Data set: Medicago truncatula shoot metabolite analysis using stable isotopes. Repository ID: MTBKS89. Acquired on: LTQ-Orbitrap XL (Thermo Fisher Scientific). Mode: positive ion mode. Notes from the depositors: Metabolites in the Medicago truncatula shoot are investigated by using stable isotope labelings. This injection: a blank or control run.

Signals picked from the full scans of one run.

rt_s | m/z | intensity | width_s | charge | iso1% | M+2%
1359 | 230.140 | 4.7e4 | 26 | 1 | 12 | -
1371 | 652.411 | 4.1e4 | 10 | - | - | -
1374 | 171.149 | 3.9e5 | 24 | - | - | -
1381 | 301.212 | 4.6e4 | 9 | - | - | -
1383 | 102.034 | 3.9e5 | 14 | - | - | -
1386 | 195.088 | 6.3e5 | 9 | - | - | -
1394 | 453.343 | 4.1e6 | 10 | 1 | 27 | 3
1394 | 475.326 | 2.0e6 | 10 | 1 | 25 | 3
1394 | 470.370 | 8.4e5 | 10 | 1 | 26 | 3
1394 | 498.402 | 5.1e5 | 10 | 1 | 31 | 3
1394 | 158.003 | 2.9e5 | 48 | - | - | -
1394 | 227.175 | 1.5e5 | 10 | 2 | 28 | -
1396 | 102.034 | 4.8e5 | 17 | - | - | -
1396 | 246.149 | 4.9e4 | 10 | - | - | -
1398 | 125.986 | 3.6e5 | 22 | - | - | -
1398 | 184.003 | 2.0e5 | 842 | - | - | -
1398 | 215.175 | 5.4e4 | 10 | - | - | -
1410 | 167.013 | 4.9e5 | 10 | - | - | -
1419 | 182.190 | 6.4e4 | 9 | - | - | -
1422 | 171.149 | 3.9e5 | 21 | - | - | -
1429 | 102.034 | 4.9e5 | 31 | - | - | -
1429 | 419.087 | 4.7e4 | 14 | 1 | 17 | -
1431 | 195.088 | 6.3e5 | 152 | - | - | -
1431 | 167.013 | 5.5e5 | 54 | - | - | -
1431 | 171.149 | 4.3e5 | 10 | - | - | -
1431 | 132.004 | 2.0e5 | 190 | - | - | -
1438 | 102.034 | 4.5e5 | 19 | - | - | -
1441 | 158.003 | 2.5e5 | 19 | - | - | -
1448 | 171.149 | 3.6e5 | 19 | - | - | -
1457 | 566.428 | 1.1e6 | 11 | 1 | 31 | 5
1457 | 588.410 | 4.5e5 | 11 | 1 | 32 | 5
1457 | 583.454 | 2.2e5 | 11 | 1 | 27 | -
1457 | 283.718 | 1.9e5 | 11 | 2 | 42 | -
1457 | 611.486 | 1.0e5 | 11 | 1 | 33 | -
1457 | 302.691 | 5.2e4 | 7 | - | - | -
1459 | 158.003 | 2.4e5 | 26 | - | - | -
1469 | 167.013 | 4.5e5 | 14 | - | - | -
1469 | 251.185 | 1.2e5 | 52 | 1 | 12 | -
1469 | 273.167 | 1.2e5 | 28 | 1 | 14 | -
1476 | 171.149 | 3.9e5 | 57 | - | - | -
1476 | 125.986 | 3.6e5 | 55 | - | - | -
1483 | 158.003 | 2.4e5 | 45 | - | - | -
1497 | 102.034 | 4.8e5 | 36 | - | - | -
1497 | 125.986 | 3.4e5 | 24 | - | - | -
1497 | 173.078 | 7.6e4 | 1095 | - | - | -
1502 | 240.150 | 7.4e4 | 9 | - | - | -
1505 | 679.512 | 6.1e4 | 9 | - | - | -
1505 | 113.964 | 5.6e4 | 1217 | - | - | -
1516 | 218.165 | 5.9e4 | 12 | - | - | -
1519 | 271.115 | 4.3e4 | 24 | - | - | -
1533 | 125.986 | 2.9e5 | 24 | - | - | -
1538 | 125.986 | 3.4e5 | 17 | - | - | -
1540 | 102.034 | 4.7e5 | 33 | - | - | -
1540 | 158.003 | 2.2e5 | 52 | - | - | -
1540 | 111.039 | 4.6e4 | 1230 | - | - | -
1547 | 102.034 | 5.0e5 | 21 | - | - | -
1547 | 186.956 | 1.7e5 | 464 | 1 | 5 | -
1549 | 195.088 | 5.5e5 | 121 | - | - | -
1549 | 171.149 | 4.0e5 | 36 | - | - | -
1549 | 287.233 | 5.1e4 | 9 | - | - | -
1556 | 125.986 | 3.2e5 | 7 | - | - | -
1568 | 102.034 | 4.7e5 | 45 | - | - | -
1568 | 171.149 | 3.8e5 | 14 | - | - | -
1568 | 125.986 | 3.2e5 | 31 | - | - | -
1583 | 155.060 | 8.9e4 | 9 | 2 | 13 | -
1583 | 143.552 | 5.1e4 | 12 | - | - | -
1590 | 158.003 | 1.9e5 | 240 | - | - | -
1590 | 132.004 | 1.6e5 | 285 | - | - | -
1597 | 125.986 | 3.0e5 | 35 | - | - | -
1608 | 274.165 | 6.0e4 | 33 | 1 | 11 | -
1611 | 102.536 | 5.1e4 | 829 | - | - | -
1613 | 282.222 | 6.0e4 | 2276 | - | - | -
1618 | 125.986 | 3.0e5 | 19 | - | - | -
1623 | 171.149 | 3.7e5 | 19 | - | - | -
1625 | 211.109 | 5.5e5 | 12 | 1 | 9 | -
1625 | 167.013 | 4.4e5 | 29 | - | - | -
1625 | 155.047 | 1.5e5 | 15 | 1 | 5 | -
1625 | 336.088 | 5.2e4 | 12 | - | - | -
1633 | 102.034 | 4.0e5 | 17 | - | - | -
1635 | 171.149 | 3.9e5 | 26 | - | - | -
1635 | 309.227 | 6.6e4 | 22 | 1 | 16 | -
1637 | 125.986 | 3.1e5 | 17 | - | - | -
1637 | 331.209 | 7.3e4 | 26 | 1 | 23 | -
1645 | 207.159 | 4.1e5 | 7 | 1 | 24 | -
1649 | 207.159 | 9.5e5 | 9 | 1 | 10 | -
1649 | 224.186 | 6.5e5 | 11 | 1 | 10 | -
1649 | 229.141 | 3.8e5 | 14 | 1 | 11 | -
1649 | 125.986 | 2.8e5 | 19 | - | - | -
1649 | 252.217 | 9.5e4 | 14 | 1 | 18 | -
1658 | 171.149 | 3.7e5 | 19 | - | - | -
1661 | 216.160 | 9.5e4 | 10 | - | - | -
1663 | 262.165 | 4.0e4 | 29 | - | - | -
1668 | 171.149 | 3.8e5 | 38 | - | - | -
1668 | 125.986 | 3.3e5 | 24 | - | - | -
1668 | 290.196 | 4.5e4 | 26 | - | - | -
1670 | 167.013 | 5.1e5 | 33 | - | - | -
1692 | 167.013 | 4.0e5 | 19 | - | - | -
1692 | 125.986 | 2.8e5 | 21 | - | - | -
1704 | 102.034 | 4.3e5 | 30 | - | - | -
1704 | 167.013 | 4.2e5 | 28 | - | - | -
1704 | 171.149 | 3.5e5 | 49 | - | - | -
1711 | 110.020 | 6.8e4 | 988 | - | - | -
1720 | 125.986 | 2.7e5 | 18 | - | - | -
1727 | 195.088 | 5.2e5 | 119 | - | - | -
1727 | 167.013 | 4.1e5 | 11 | - | - | -
1745 | 207.124 | 1.2e5 | 29 | 1 | 10 | -
1748 | 102.034 | 4.2e5 | 82 | - | - | -
1753 | 167.013 | 4.0e5 | 29 | - | - | -
1755 | 125.986 | 2.6e5 | 34 | - | - | -
1755 | 295.152 | 7.7e4 | 19 | 1 | 12 | -
1787 | 195.088 | 4.9e5 | 69 | - | - | -
1794 | 167.013 | 4.1e5 | 95 | - | - | -
1801 | 230.175 | 1.4e5 | 10 | - | - | -
1804 | 318.191 | 4.0e4 | 76 | - | - | -
1816 | 315.264 | 8.2e4 | 12 | - | - | -
1828 | 102.034 | 4.1e5 | 37 | - | - | -
1831 | 323.147 | 4.0e4 | 47 | - | - | -
1836 | 125.986 | 2.5e5 | 32 | - | - | -
1841 | 325.249 | 1.0e5 | 10 | - | - | -
1841 | 347.231 | 5.6e4 | 10 | 1 | 20 | -
1860 | 216.196 | 7.2e4 | 10 | - | - | -
1863 | 195.088 | 4.5e5 | 25 | - | - | -
1863 | 102.034 | 3.9e5 | 25 | - | - | -
1863 | 167.013 | 3.7e5 | 30 | - | - | -
1873 | 171.149 | 3.4e5 | 64 | - | - | -
1873 | 125.986 | 2.5e5 | 64 | - | - | -
1878 | 311.147 | 6.3e4 | 37 | - | - | -
1883 | 195.088 | 4.3e5 | 20 | - | - | -
1883 | 306.191 | 4.8e4 | 37 | 1 | 16 | -
1888 | 361.186 | 5.5e4 | 12 | - | - | -
1890 | 167.013 | 3.6e5 | 30 | - | - | -
1902 | 102.034 | 3.9e5 | 27 | - | - | -
1902 | 271.275 | 5.5e4 | 10 | - | - | -
1922 | 285.290 | 4.7e4 | 10 | - | - | -
1925 | 102.034 | 4.1e5 | 17 | - | - | -
1925 | 167.013 | 3.6e5 | 80 | - | - | -
1937 | 244.191 | 9.5e5 | 11 | 1 | 13 | -
1937 | 226.180 | 2.5e5 | 11 | 1 | 13 | -
1937 | 266.173 | 1.3e5 | 11 | - | - | -
1939 | 102.034 | 4.0e5 | 17 | - | - | -
1948 | 436.182 | 4.0e4 | 10 | - | - | -
1958 | 102.034 | 3.8e5 | 22 | - | - | -
1963 | 171.149 | 2.9e5 | 479 | - | - | -
1973 | 334.186 | 5.3e4 | 49 | - | - | -
1973 | 339.142 | 4.2e4 | 22 | - | - | -
1985 | 102.034 | 3.8e5 | 17 | - | - | -
1988 | 244.264 | 4.2e4 | 10 | - | - | -
1997 | 195.088 | 3.8e5 | 10 | - | - | -
1997 | 102.034 | 3.7e5 | 17 | - | - | -
2007 | 304.285 | 6.3e4 | 10 | - | - | -
2007 | 367.173 | 4.2e4 | 120 | - | - | -
2012 | 102.034 | 3.6e5 | 17 | - | - | -
2014 | 195.088 | 3.7e5 | 41 | - | - | -
2024 | 244.264 | 8.0e4 | 10 | - | - | -
2026 | 327.142 | 1.3e5 | 31 | 1 | 12 | -
2026 | 322.186 | 1.0e5 | 29 | 1 | 19 | -
2026 | 350.218 | 4.7e4 | 34 | - | - | -
2026 | 364.233 | 4.4e4 | 24 | - | - | -
2031 | 401.179 | 4.7e4 | 68 | 1 | 17 | -
2036 | 304.285 | 6.7e4 | 10 | - | - | -
2046 | 380.228 | 5.1e4 | 91 | 1 | 23 | -
2053 | 228.269 | 2.5e5 | 12 | 1 | 14 | -
2063 | 195.088 | 3.7e5 | 493 | - | - | -
2063 | 102.034 | 3.5e5 | 36 | - | - | -
2067 | 385.184 | 8.8e4 | 96 | 1 | 22 | -
2084 | 343.296 | 1.0e6 | 12 | 1 | 21 | -
2084 | 240.232 | 5.7e4 | 12 | - | - | -
2086 | 596.356 | 5.8e4 | 52 | 1 | 36 | -
2115 | 102.034 | 3.4e5 | 85 | - | - | -
2115 | 412.291 | 5.4e4 | 28 | 1 | 22 | -
2117 | 163.112 | 5.6e4 | 12 | - | - | -
2131 | 408.278 | 4.2e4 | 410 | 1 | 19 | -
2143 | 324.202 | 4.0e4 | 33 | - | - | -
2147 | 223.064 | 2.7e5 | 14 | 1 | 6 | 9
2147 | 224.063 | 4.0e4 | 16 | - | - | -
2150 | 324.663 | 4.9e4 | 37 | 2 | 30 | -
2154 | 610.372 | 5.7e5 | 42 | 1 | 31 | 5
2164 | 228.196 | 2.6e5 | 21 | 1 | 14 | -
2166 | 250.178 | 9.2e4 | 18 | 1 | 16 | -
2170 | 272.186 | 5.3e4 | 16 | - | - | -
2173 | 255.159 | 1.8e5 | 11 | 1 | 11 | -
2173 | 395.223 | 7.8e4 | 196 | - | - | -
2182 | 355.230 | 6.1e4 | 465 | - | - | -
2182 | 270.102 | 4.0e4 | 14 | - | - | -
2184 | 167.013 | 3.6e5 | 375 | - | - | -
2184 | 383.176 | 7.6e4 | 14 | - | - | -
2184 | 285.066 | 5.2e4 | 20 | - | - | -
2193 | 373.241 | 4.2e4 | 596 | - | - | -
2200 | 102.034 | 3.1e5 | 390 | - | - | -
2211 | 496.341 | 1.6e5 | 34 | 1 | 25 | -
2213 | 271.188 | 1.2e6 | 16 | 1 | 15 | 1
2213 | 173.154 | 8.2e4 | 16 | - | - | -
2213 | 294.264 | 5.0e4 | 16 | - | - | -
2215 | 249.206 | 1.8e6 | 18 | 1 | 14 | 1
2215 | 266.233 | 5.4e5 | 18 | 1 | 14 | -
2221 | 219.150 | 1.3e5 | 13 | 1 | 16 | -
2229 | 426.289 | 5.2e4 | 487 | - | - | -
2231 | 158.154 | 5.6e4 | 18 | - | - | -
2238 | 226.155 | 4.3e4 | 37 | - | - | -
2251 | 549.080 | 1.1e5 | 13 | - | - | -
2251 | 364.234 | 4.4e4 | 20 | - | - | -
2253 | 369.189 | 6.6e4 | 17 | - | - | -
2271 | 304.300 | 4.3e4 | 9 | - | - | -
2275 | 351.215 | 4.3e4 | 390 | - | - | -
2282 | 225.196 | 2.4e5 | 13 | 1 | 14 | -
2288 | 382.243 | 6.0e4 | 19 | 1 | 21 | -
2318 | 346.332 | 1.2e5 | 10 | - | - | -
2326 | 389.158 | 1.3e5 | 13 | 1 | 14 | -
2326 | 384.202 | 5.5e4 | 11 | - | - | -
2330 | 436.255 | 5.8e4 | 67 | - | - | -
2330 | 281.295 | 4.8e4 | 8 | - | - | -
2341 | 327.009 | 5.2e4 | 17 | - | - | -
2341 | 329.006 | 4.6e4 | 17 | - | - | -
2349 | 413.234 | 4.2e4 | 545 | - | - | -
2351 | 362.218 | 5.5e4 | 27 | - | - | -
2361 | 582.378 | 5.3e4 | 33 | 1 | 29 | -
2365 | 255.196 | 5.3e4 | 20 | - | - | -
2373 | 531.242 | 4.8e4 | 34 | 1 | 24 | -
2375 | 526.287 | 4.0e4 | 36 | - | - | -
2386 | 357.246 | 1.0e5 | 79 | 1 | 22 | -
2386 | 397.239 | 6.0e4 | 32 | - | - | -
2388 | 497.237 | 4.0e4 | 20 | - | - | -
2396 | 371.327 | 2.9e5 | 12 | 1 | 20 | -
2396 | 295.227 | 4.2e4 | 390 | - | - | -
2400 | 452.250 | 8.7e4 | 22 | 1 | 27 | -
2400 | 457.205 | 6.7e4 | 53 | 1 | 22 | -
2410 | 758.544 | 4.1e4 | 34 | 1 | 38 | -
2411 | 440.286 | 9.7e4 | 24 | 1 | 22 | -
2423 | 372.348 | 7.4e4 | 10 | 1 | 21 | -
2425 | 517.206 | 6.5e4 | 10 | 1 | 27 | -
2433 | 394.244 | 4.7e4 | 466 | 2 | 45 | -
2435 | 378.213 | 1.2e5 | 14 | 1 | 17 | -
2439 | 343.267 | 4.2e5 | 81 | 1 | 21 | 4
2439 | 383.259 | 1.7e5 | 35 | 1 | 17 | -
2443 | 284.332 | 3.3e5 | 12 | 1 | 23 | -
2443 | 332.332 | 4.2e4 | 12 | - | - | -
2447 | 432.239 | 5.9e4 | 8 | - | - | -
2458 | 398.763 | 2.6e5 | 477 | - | - | -
2462 | 437.245 | 4.5e4 | 309 | - | - | -
2464 | 359.262 | 1.1e5 | 583 | - | - | -
2481 | 358.369 | 2.1e5 | 9 | 1 | 24 | -
2490 | 314.342 | 8.3e4 | 9 | - | - | -
2492 | 397.184 | 6.6e4 | 15 | - | - | -
2494 | 392.229 | 6.0e4 | 20 | - | - | -
2501 | 399.264 | 1.3e5 | 402 | - | - | -
2503 | 374.364 | 1.7e6 | 10 | 1 | 23 | 2
2508 | 326.379 | 4.6e5 | 9 | 1 | 22 | -
2520 | 223.064 | 1.1e5 | 11 | - | - | -
2520 | 498.328 | 8.7e4 | 22 | 1 | 23 | -
2520 | 297.083 | 8.5e4 | 13 | - | - | -
2520 | 782.550 | 4.8e4 | 51 | - | - | -
2527 | 517.205 | 1.4e5 | 11 | 1 | 34 | -
2527 | 512.250 | 6.1e4 | 13 | - | - | -
2527 | 495.224 | 4.8e4 | 13 | - | - | -
2534 | 281.081 | 4.9e4 | 15 | - | - | -
2539 | 378.213 | 7.6e4 | 13 | - | - | -
2539 | 565.351 | 4.9e4 | 682 | - | - | -
2543 | 411.264 | 8.2e4 | 398 | - | - | -
2545 | 341.251 | 2.9e5 | 353 | 1 | 21 | 4
2545 | 381.244 | 2.0e5 | 372 | 1 | 20 | -
2545 | 412.197 | 8.8e4 | 13 | 1 | 19 | -
2545 | 417.153 | 7.2e4 | 11 | - | - | -
2549 | 376.288 | 6.8e4 | 354 | 1 | 22 | -
2549 | 354.286 | 4.6e4 | 13 | - | - | -
2549 | 758.634 | 4.2e4 | 47 | - | - | -
2559 | 605.143 | 5.5e4 | 13 | - | - | -
2565 | 277.180 | 7.1e4 | 11 | - | - | -
2565 | 281.248 | 6.2e4 | 317 | - | - | -
2574 | 780.554 | 5.0e5 | 770 | - | - | -
2574 | 410.763 | 1.5e5 | 426 | - | - | -
2576 | 853.565 | 6.7e4 | 711 | - | - | -
2586 | 782.550 | 4.5e4 | 21 | - | - | -
2588 | 280.264 | 7.2e4 | 12 | - | - | -
2594 | 279.160 | 4.6e4 | 18 | - | - | -
2595 | 281.157 | 1.6e5 | 12 | 1 | 16 | -
2601 | 400.379 | 1.1e5 | 11 | 1 | 27 | -
2602 | 360.363 | 5.6e4 | 9 | - | - | -
2606 | 857.517 | 7.0e4 | 622 | - | - | -
2617 | 573.489 | 4.7e4 | 494 | 1 | 47 | -
2619 | 556.370 | 6.9e4 | 27 | 1 | 28 | -
2626 | 579.367 | 5.7e4 | 680 | - | - | -
2631 | 280.264 | 7.5e4 | 12 | - | - | -
2638 | 577.520 | 2.6e5 | 561 | - | - | -
2641 | 781.558 | 2.4e5 | 757 | - | - | -
2641 | 814.561 | 7.5e4 | 567 | - | - | -
2643 | 835.535 | 3.0e5 | 589 | 1 | 51 | -
2643 | 785.591 | 2.2e5 | 618 | - | - | -
2643 | 791.564 | 1.7e5 | 581 | - | - | -
2643 | 758.546 | 5.5e4 | 78 | - | - | -
2643 | 569.382 | 5.1e4 | 357 | - | - | -
2645 | 578.523 | 1.1e5 | 512 | - | - | -
2655 | 320.257 | 4.1e4 | 17 | - | - | -
2657 | 784.589 | 3.6e5 | 680 | - | - | -
2657 | 790.561 | 3.3e5 | 609 | - | - | -
2657 | 280.264 | 2.0e5 | 17 | 1 | 21 | -
2657 | 551.504 | 8.6e4 | 555 | - | - | -
2662 | 782.592 | 4.6e4 | 33 | - | - | -
2666 | 767.564 | 6.1e4 | 839 | - | - | -
2676 | 833.519 | 5.9e4 | 543 | 1 | 53 | -
2678 | 327.079 | 7.2e4 | 12 | - | - | -
2680 | 575.504 | 2.3e5 | 553 | - | - | -
2681 | 758.634 | 5.1e4 | 77 | - | - | -
2687 | 812.618 | 1.3e5 | 535 | - | - | -
2688 | 297.243 | 9.5e4 | 141 | 1 | 19 | -
2690 | 749.534 | 1.6e5 | 589 | 1 | 48 | -
2692 | 712.502 | 1.1e5 | 529 | - | - | -
2692 | 774.566 | 8.6e4 | 477 | - | - | -
2695 | 671.466 | 6.1e4 | 426 | - | - | -
2695 | 745.502 | 4.5e4 | 520 | - | - | -
2695 | 580.602 | 4.1e4 | 453 | - | - | -
2695 | 279.127 | 4.0e4 | 19 | - | - | -
2697 | 594.378 | 5.4e4 | 41 | - | - | -
2699 | 345.283 | 6.8e4 | 602 | - | - | -
2699 | 759.638 | 4.3e4 | 300 | - | - | -
2700 | 758.544 | 6.2e4 | 69 | - | - | -
2702 | 758.597 | 6.1e4 | 28 | - | - | -
2706 | 318.241 | 5.7e4 | 10 | - | - | -
2711 | 581.605 | 5.2e4 | 426 | - | - | -
2711 | 586.622 | 4.5e4 | 477 | - | - | -
2711 | 723.519 | 4.4e4 | 450 | - | - | -
2712 | 614.412 | 5.2e4 | 27 | - | - | -
2714 | 782.571 | 3.8e6 | 511 | - | - | -
2714 | 852.561 | 1.3e5 | 722 | - | - | -
2714 | 610.631 | 4.7e4 | 434 | - | - | -
2714 | 775.570 | 4.3e4 | 234 | - | - | -
2721 | 787.606 | 9.9e4 | 511 | - | - | -
2723 | 816.577 | 4.5e4 | 453 | - | - | -
2733 | 783.574 | 1.9e6 | 500 | - | - | -
2733 | 756.555 | 3.2e5 | 527 | - | - | -
2733 | 805.556 | 7.9e4 | 479 | - | - | -
2737 | 235.170 | 8.4e4 | 14 | 1 | 17 | -
2737 | 582.609 | 6.5e4 | 483 | - | - | -
2738 | 699.498 | 6.4e4 | 490 | - | - | -
2738 | 772.550 | 6.0e4 | 503 | - | - | -
2738 | 605.382 | 4.1e4 | 413 | 1 | 49 | -
2742 | 296.259 | 2.2e5 | 24 | 1 | 18 | -
2742 | 318.241 | 1.6e5 | 12 | 1 | 18 | -
2742 | 404.210 | 5.7e4 | 11 | - | - | -
2747 | 758.633 | 4.9e4 | 50 | - | - | -
2749 | 584.615 | 7.4e4 | 479 | - | - | -
2749 | 740.524 | 4.4e4 | 511 | - | - | -
2751 | 771.517 | 7.2e4 | 719 | - | - | -
2751 | 742.540 | 7.1e4 | 368 | - | - | -
2754 | 388.395 | 2.2e5 | 12 | 1 | 31 | -
2754 | 813.621 | 6.8e4 | 467 | - | - | -
2754 | 758.598 | 5.2e4 | 17 | 1 | 52 | -
2757 | 583.612 | 7.1e4 | 511 | - | - | -
2759 | 758.634 | 4.6e4 | 46 | - | - | -
2762 | 784.574 | 3.3e5 | 458 | - | - | -
2762 | 674.485 | 1.7e5 | 532 | - | - | -
2762 | 804.553 | 1.4e5 | 517 | - | - | -
2764 | 768.555 | 4.2e4 | 469 | - | - | -
2766 | 609.628 | 4.5e4 | 437 | - | - | -
2767 | 758.571 | 6.5e6 | 550 | 1 | 47 | 12
2767 | 697.482 | 5.9e5 | 553 | - | - | -
2767 | 673.482 | 3.8e5 | 545 | - | - | -
2767 | 757.559 | 1.5e5 | 483 | - | - | -
2767 | 766.561 | 1.4e5 | 812 | - | - | -
2767 | 744.556 | 8.6e4 | 477 | - | - | -
2767 | 585.619 | 6.4e4 | 496 | - | - | -
2767 | 785.575 | 5.6e4 | 410 | - | - | -
2767 | 611.634 | 4.8e4 | 390 | - | - | -
2772 | 687.461 | 6.3e4 | 545 | - | - | -
2772 | 303.232 | 5.8e4 | 13 | - | - | -
2774 | 698.485 | 2.3e5 | 544 | - | - | -
2774 | 296.259 | 8.0e4 | 11 | - | - | -
2774 | 318.241 | 5.9e4 | 10 | - | - | -
2777 | 389.113 | 8.9e4 | 13 | 1 | 27 | -
2780 | 711.497 | 2.5e5 | 570 | - | - | -
2780 | 815.564 | 4.2e4 | 433 | - | - | -
2784 | 731.327 | 7.0e4 | 18 | 1 | 55 | -
2785 | 576.508 | 9.9e4 | 551 | - | - | -
2785 | 437.375 | 4.1e4 | 10 | - | - | -
2787 | 338.342 | 1.8e6 | 66 | 1 | 23 | 3
2787 | 674.440 | 7.4e4 | 450 | - | - | -
2790 | 786.603 | 1.9e5 | 461 | - | - | -
2792 | 403.202 | 1.5e5 | 15 | 1 | 16 | -
2792 | 420.228 | 7.9e4 | 11 | - | - | -
2792 | 425.184 | 7.3e4 | 15 | - | - | -
2792 | 612.638 | 5.0e4 | 339 | - | - | -
2797 | 751.296 | 1.4e5 | 11 | 1 | 37 | -
2797 | 746.340 | 6.0e4 | 11 | 1 | 39 | -
2803 | 650.440 | 7.6e4 | 437 | - | - | -
2803 | 758.537 | 4.7e4 | 11 | - | - | -
2805 | 758.609 | 4.0e4 | 27 | 1 | 41 | -
2808 | 696.468 | 6.1e4 | 599 | - | - | -
2810 | 814.635 | 6.7e4 | 369 | - | - | -
2810 | 690.472 | 6.3e4 | 475 | 1 | 40 | -
2811 | 399.359 | 8.0e4 | 20 | - | - | -
2811 | 818.593 | 6.5e4 | 458 | - | - | -
2811 | 626.318 | 4.3e4 | 10 | - | - | -
2811 | 675.488 | 4.2e4 | 385 | - | - | -
2813 | 703.456 | 7.7e4 | 557 | - | - | -
2816 | 782.550 | 5.7e4 | 13 | - | - | -
2825 | 695.465 | 1.3e5 | 650 | - | - | -
2825 | 600.508 | 7.5e4 | 450 | - | - | -
2827 | 772.587 | 6.6e4 | 390 | - | - | -
2828 | 415.210 | 5.9e4 | 11 | - | - | -
2830 | 716.524 | 8.3e5 | 371 | - | - | -
2830 | 870.603 | 6.7e4 | 412 | 1 | 60 | -
